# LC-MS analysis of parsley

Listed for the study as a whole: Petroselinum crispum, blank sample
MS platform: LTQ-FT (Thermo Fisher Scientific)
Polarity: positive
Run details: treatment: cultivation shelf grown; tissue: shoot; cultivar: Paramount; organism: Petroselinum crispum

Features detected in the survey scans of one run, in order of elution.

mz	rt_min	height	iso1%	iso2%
523.351	46.56	3.3e4	20	-
449.110	46.56	1.9e4	21	-
510.257	46.60	2.4e4	16	-
635.275	46.63	5.3e4	-	-
729.280	46.63	3.1e4	23	-
492.247	46.63	2.4e4	17	-
783.204	46.67	1.5e4	23	-
508.242	46.71	1.8e4	14	-
477.142	46.75	4.4e4	11	-
737.234	46.75	3.7e4	29	-
609.352	46.78	3.1e4	20	-
841.246	46.82	4.4e4	23	7
436.220	46.82	2.0e4	14	-
593.284	46.90	1.2e5	17	-
479.121	46.90	6.8e4	10	-
679.266	46.90	2.4e4	34	-
395.193	46.94	5.8e4	8	-
509.132	46.94	2.4e4	17	-
793.261	46.94	1.5e4	25	-
1059.306	46.97	4.0e4	31	8
525.366	47.01	9.0e4	15	-
667.154	47.01	5.8e4	16	-
697.165	47.01	3.3e4	15	-
459.152	47.01	2.2e4	13	-
578.408	47.01	1.9e4	-	-
375.156	47.05	7.5e4	13	-
823.271	47.05	6.3e4	21	4
455.134	47.05	2.2e4	20	-
399.167	47.13	8.0e4	11	-
723.144	47.16	6.7e4	19	4
845.444	47.16	2.7e4	-	-
464.251	47.24	6.7e4	13	-
701.284	47.24	4.3e4	23	-
717.258	47.28	4.3e4	21	-
679.275	47.28	3.3e4	37	8
693.281	47.28	3.2e4	25	-
681.172	47.32	4.7e4	24	-
706.263	47.32	3.6e4	79	-
724.362	47.35	2.9e4	33	-
130.235	47.35	1.9e4	-	-
